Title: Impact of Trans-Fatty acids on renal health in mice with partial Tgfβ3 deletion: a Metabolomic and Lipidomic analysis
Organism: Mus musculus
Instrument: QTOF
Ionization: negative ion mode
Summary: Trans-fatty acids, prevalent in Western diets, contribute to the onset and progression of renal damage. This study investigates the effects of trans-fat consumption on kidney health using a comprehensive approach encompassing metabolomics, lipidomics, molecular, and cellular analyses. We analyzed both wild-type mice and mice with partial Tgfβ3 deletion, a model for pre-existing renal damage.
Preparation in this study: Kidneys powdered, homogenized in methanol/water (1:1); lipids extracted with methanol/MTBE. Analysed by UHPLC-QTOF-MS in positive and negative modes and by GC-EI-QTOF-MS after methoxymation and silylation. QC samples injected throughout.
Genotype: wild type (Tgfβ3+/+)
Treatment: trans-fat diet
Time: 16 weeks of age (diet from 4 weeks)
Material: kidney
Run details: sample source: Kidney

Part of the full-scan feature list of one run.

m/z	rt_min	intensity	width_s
416.848	27.59	1.0e3	9
144.922	27.59	9.9e2	12
732.047	27.61	1.1e3	76
494.869	27.61	1.1e3	72
465.919	27.62	1.1e3	21
232.892	27.62	1.0e3	33
88.934	27.62	9.8e2	23
236.928	27.64	1.5e3	5
351.906	27.64	1.4e3	108
276.899	27.64	1.3e3	45
233.945	27.64	1.0e3	10
457.786	27.64	1.0e3	9
398.912	27.64	9.8e2	15
195.947	27.66	1.1e3	55
201.892	27.66	1.0e3	12
384.935	27.67	1.1e3	108
200.986	27.67	1.0e3	52
376.950	27.67	1.0e3	11
439.814	27.69	1.2e3	33
686.757	27.69	1.1e3	56
293.880	27.71	1.0e3	11
157.931	27.74	1.1e3	57
297.827	27.74	1.1e3	78
270.974	27.74	9.7e2	14
203.890	27.76	1.5e3	166
123.005	27.76	1.3e3	115
74.954	27.76	1.1e3	21
236.947	27.77	1.3e3	16
439.821	27.77	9.8e2	11
342.847	27.79	1.4e3	28
216.872	27.79	1.4e3	181
233.940	27.79	1.3e3	17
452.849	27.79	1.2e3	28
352.924	27.79	1.1e3	22
466.827	27.81	1.4e3	80
444.012	27.81	1.2e3	87
191.001	27.81	1.2e3	204
89.918	27.81	1.1e3	50
879.087	27.81	1.1e3	66
137.873	27.82	1.4e3	262
536.816	27.82	9.8e2	18
188.933	27.84	2.7e3	46
311.961	27.84	1.0e3	20
731.050	27.84	9.8e2	53
170.988	27.87	1.1e3	16
148.947	27.87	1.0e3	21
180.915	27.89	2.0e3	10
116.928	27.89	1.1e3	45
498.786	27.89	1.1e3	90
308.906	27.91	1.1e3	16
201.895	27.91	9.8e2	13
293.877	27.92	1.3e3	30
221.025	27.92	1.3e3	125
260.864	27.92	1.1e3	60
201.893	27.94	1.3e3	31
337.869	27.94	1.1e3	51
484.822	27.94	1.1e3	37
962.134	27.94	1.0e3	121
188.937	27.97	2.4e3	9
468.831	27.97	1.7e3	679
319.889	27.97	1.0e3	31
390.875	27.97	1.0e3	35
542.823	28.01	1.3e3	343
233.946	28.01	1.2e3	13
219.869	28.01	1.2e3	18
255.940	28.01	1.0e3	39
152.899	28.02	2.1e3	41
256.934	28.02	1.7e3	264
117.936	28.02	1.5e3	55
670.028	28.04	1.0e3	98
295.989	28.06	1.7e3	159
291.881	28.06	1.2e3	7
652.081	28.06	1.0e3	35
536.813	28.07	1.0e3	21
457.787	28.07	1.0e3	6
219.951	28.09	1.7e3	16
129.976	28.09	1.2e3	16
363.927	28.09	1.1e3	18
219.872	28.09	1.0e3	14
211.918	28.11	2.2e3	415
236.927	28.11	1.7e3	47
838.942	28.11	1.4e3	368
367.901	28.11	1.2e3	125
416.848	28.11	1.2e3	19
467.914	28.11	9.7e2	28
724.951	28.14	1.0e3	43
188.946	28.16	2.1e3	16
134.988	28.16	1.4e3	193
952.106	28.16	1.2e3	300
592.835	28.16	1.0e3	26
344.860	28.16	9.8e2	13
188.933	28.17	2.6e3	16
147.011	28.17	2.0e3	106
805.069	28.17	1.1e3	71
612.966	28.17	1.0e3	23
56.944	28.17	1.0e3	56
408.841	28.17	9.7e2	10
465.918	28.19	1.2e3	49
534.808	28.19	1.1e3	29
148.941	28.19	9.7e2	8
